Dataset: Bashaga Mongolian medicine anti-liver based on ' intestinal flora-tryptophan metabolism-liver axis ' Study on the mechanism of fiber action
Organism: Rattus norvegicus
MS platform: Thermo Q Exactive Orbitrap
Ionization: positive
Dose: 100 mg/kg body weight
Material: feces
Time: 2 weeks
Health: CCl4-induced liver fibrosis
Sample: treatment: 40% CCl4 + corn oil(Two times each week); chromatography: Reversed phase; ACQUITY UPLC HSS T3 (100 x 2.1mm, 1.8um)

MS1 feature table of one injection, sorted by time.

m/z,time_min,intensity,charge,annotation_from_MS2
421.1492,3.96,3.8e6,1,
321.1808,3.96,2.6e6,-,
377.2796,3.96,2.6e6,1,C22H37N2O3+
443.1310,3.96,2.5e6,-,
653.3062,3.96,2.4e6,1,
395.2903,4.03,2.3e7,1,C22H39N2O4+
345.1695,4.03,6.0e6,-,C20H25O5+
137.0598,4.03,3.9e6,1,
163.0754,4.03,3.1e6,-,
909.4247,4.03,2.6e6,1,
148.0757,4.06,1.6e7,1,C9H10NO+
399.3216,4.06,7.6e6,1,
222.1124,4.06,5.5e6,1,C12H16NO3+
379.2951,4.14,5.4e7,1,
383.3264,4.14,2.2e7,1,C22H43N2O3+
345.2421,4.14,7.0e6,1,
327.2315,4.14,6.5e6,1,
167.0703,4.14,6.5e6,1,C9H11O3+
365.3160,4.14,6.1e6,1,
193.0860,4.14,3.1e6,1,
375.3215,4.14,3.0e6,-,
252.1229,4.14,2.9e6,-,C13H18NO4+
359.3265,4.17,3.6e6,1,C20H43N2O3+
200.2372,4.24,1.2e9,1,C13H30N+
462.4624,4.24,7.4e6,1,
435.4435,4.24,4.3e6,-,
201.2355,4.24,3.0e6,-,
389.2682,4.28,1.3e7,1,C24H37O4+
371.2578,4.28,1.2e7,1,C24H35O3+
353.2471,4.28,4.7e6,1,
200.2450,4.28,3.6e6,-,
363.3002,4.28,3.5e6,1,
401.3371,4.31,3.1e6,-,C22H45N2O4+
405.2635,4.31,2.7e6,1,
311.2214,4.35,6.1e6,1,C18H31O4+
293.2108,4.35,6.0e6,1,
363.2527,4.35,4.6e6,1,
369.2248,4.35,2.6e6,-,
275.2003,4.35,2.5e6,1,C18H27O2+
307.2014,4.39,4.3e7,1,
329.1832,4.39,5.3e6,1,
182.1176,4.39,2.7e6,-,
381.3109,4.42,2.0e7,1,C22H41N2O3+
385.3421,4.42,1.2e7,1,C22H45N2O3+
391.2841,4.46,7.0e6,1,
297.2423,4.46,3.0e6,-,
279.2317,4.46,2.9e6,-,C18H31O2+
110.0204,4.49,1.1e7,-,
365.3161,4.60,3.2e6,1,
373.2734,4.64,6.0e7,1,
355.2628,4.64,4.2e7,1,C24H35O2+
260.2583,4.64,5.9e6,1,
333.2422,4.64,4.9e6,1,C21H33O3+
359.1851,4.64,4.6e6,1,
337.2524,4.64,3.8e6,1,C24H33O+
249.1848,4.64,3.3e6,1,C16H25O2+
383.3267,4.64,2.8e6,-,C22H43N2O3+
274.2739,4.68,5.5e6,1,
228.2686,4.71,1.1e7,1,C15H34N+
347.2216,4.71,2.9e6,-,
439.3186,4.75,2.9e6,1,
177.0547,4.75,2.7e6,-,
275.1275,4.78,4.4e6,-,C16H19O4+
441.3362,4.78,3.3e6,1,C29H45O3+
261.1484,4.78,2.7e6,-,C16H21O3+
167.1430,4.82,3.7e6,-,C11H19O+
185.1536,4.82,3.1e6,1,
329.2472,4.86,2.6e7,1,C22H33O2+
347.2578,4.86,5.0e6,1,C22H35O3+
469.3310,4.86,4.9e6,1,C30H45O4+
387.3578,4.86,4.7e6,1,C22H47N2O3+
209.1535,4.86,3.1e6,-,
255.2105,4.86,2.9e6,1,
482.3297,4.89,9.1e6,1,C27H48NO4S+
297.2423,4.89,6.9e6,1,
279.2317,4.89,6.8e6,1,C18H31O2+
355.2455,4.89,5.3e6,1,
442.3010,4.89,3.0e6,1,
595.3483,4.89,2.6e6,-,
302.2688,4.93,7.2e6,1,
455.3517,4.93,4.2e6,1,
437.3412,4.93,3.3e6,1,C30H45O2+
473.3624,4.93,2.8e6,1,
373.2735,4.96,1.3e7,1,
391.2840,4.96,1.2e7,1,
355.2629,5.00,7.8e6,1,C24H35O2+
451.3206,5.07,3.4e6,1,C30H43O3+
242.2841,5.07,2.6e6,1,C16H36N+
102.0343,5.15,3.7e6,-,
387.2528,5.18,8.0e6,1,C24H35O4+
274.2739,5.18,4.8e6,1,
405.2633,5.18,2.9e6,1,
487.3418,5.22,3.7e6,1,
389.2684,5.26,1.6e7,1,C24H37O4+
423.2741,5.26,2.9e6,1,
457.3672,5.26,2.5e6,1,
423.3216,5.29,1.7e7,1,
457.3310,5.29,8.9e6,1,C29H45O4+
439.3205,5.29,4.7e6,1,C29H43O3+
445.3043,5.29,4.0e6,1,
473.3625,5.33,3.1e6,1,
425.3411,5.36,7.3e6,1,
443.3518,5.36,4.1e6,1,C29H47O3+
407.3306,5.36,3.4e6,1,C29H43O+
595.3483,5.36,3.2e6,1,
471.3467,5.40,2.6e7,1,
453.3360,5.40,2.1e7,1,C30H45O3+
485.3257,5.40,4.9e6,1,C30H45O5+
500.3426,5.40,4.2e6,1,
435.3254,5.40,4.2e6,1,C30H43O2+
330.2636,5.40,3.1e6,1,C18H36NO4+
367.3317,5.47,5.9e6,1,C22H43N2O2+
318.3001,5.51,6.2e6,1,
375.2890,5.55,4.5e7,1,
407.2790,5.55,3.0e6,1,C24H39O5+
288.2894,5.62,3.2e7,1,
270.2789,5.62,2.6e6,1,
471.3465,5.65,4.8e7,1,
453.3358,5.65,1.7e7,1,C30H45O3+
489.3570,5.65,4.3e6,1,
435.3251,5.65,4.0e6,1,
441.3360,5.65,2.5e6,-,
357.2785,5.69,1.6e9,1,
339.2679,5.69,5.2e7,1,
221.1534,5.69,4.6e7,1,C14H21O2+
161.1324,5.69,2.2e7,1,C12H17+
275.2003,5.69,1.4e7,1,C18H27O2+
373.2003,5.69,1.3e7,1,
247.1691,5.69,8.9e6,1,
175.1481,5.69,8.6e6,1,C13H19+
391.2108,5.69,8.5e6,1,
135.1168,5.69,8.5e6,1,
321.2575,5.69,7.3e6,1,
243.2105,5.69,7.2e6,1,C18H27+
189.1637,5.69,6.8e6,1,C14H21+
207.1379,5.69,5.5e6,1,C13H19O2+
215.1793,5.69,4.5e6,1,C16H23+
229.1949,5.69,4.4e6,1,
203.1794,5.69,4.2e6,1,
289.2159,5.69,4.1e6,-,
149.1325,5.69,4.0e6,1,
195.1379,5.69,4.0e6,1,
147.1168,5.69,3.9e6,1,
118.0653,5.69,3.8e6,-,
133.1012,5.69,3.7e6,1,
235.1690,5.69,3.7e6,1,
119.0857,5.69,3.7e6,-,
261.1847,5.69,3.7e6,1,
181.1221,5.69,3.4e6,-,
233.1534,5.69,3.3e6,1,
616.4049,5.69,3.3e6,2,
201.1637,5.69,3.2e6,1,
121.1014,5.69,3.2e6,-,
203.1430,5.69,3.0e6,1,
447.2184,5.69,2.9e6,1,
785.5902,5.69,2.8e6,1,
159.1168,5.69,2.6e6,-,
105.0703,5.69,2.5e6,-,
163.1480,5.69,2.4e6,-,
281.2473,5.72,5.2e6,1,
431.2761,5.72,3.7e6,-,
263.2368,5.72,3.1e6,-,
475.3392,5.72,2.4e6,1,
617.3304,5.76,4.3e6,1,
286.2737,5.76,2.6e6,-,C17H36NO2+
270.3153,5.79,1.9e8,1,C18H40N+
619.3457,5.83,4.5e7,1,
180.1018,5.83,1.2e7,1,C10H14NO2+
439.3566,5.83,1.1e7,1,
425.3403,5.83,6.2e6,1,C29H45O2+
407.3271,5.83,5.6e6,1,
443.3516,5.83,4.8e6,1,
335.2577,5.83,3.2e6,1,
457.3672,5.83,3.0e6,1,C30H49O3+
651.2827,5.83,2.9e6,1,
597.3640,5.86,1.3e8,1,
453.3360,5.86,1.4e7,1,C30H45O3+
282.2789,5.86,1.2e7,1,
300.2894,5.86,7.5e6,1,
595.3483,5.86,5.5e6,1,
258.2790,5.90,3.0e6,-,
450.4051,5.94,6.0e6,1,
501.3208,5.97,1.5e7,1,
483.3103,5.97,4.6e6,1,C30H43O5+
391.2839,6.01,4.9e7,1,
373.2734,6.01,1.5e7,1,
355.2629,6.04,9.0e6,1,
469.3311,6.04,6.4e6,1,C30H45O4+
487.3415,6.04,6.0e6,1,
470.2958,6.04,3.1e6,1,
451.3203,6.04,2.4e6,1,C30H43O3+
135.0805,6.08,4.6e6,1,C9H11O+
332.3156,6.08,3.8e6,1,C19H42NO3+
226.1225,6.08,3.0e6,-,C15H16NO+
302.3051,6.12,6.8e7,1,
297.2422,6.12,5.2e6,1,
279.2316,6.12,4.9e6,1,C18H31O2+
284.2946,6.12,4.8e6,1,
314.3050,6.12,3.3e6,1,
330.3000,6.19,5.0e6,1,C19H40NO3+
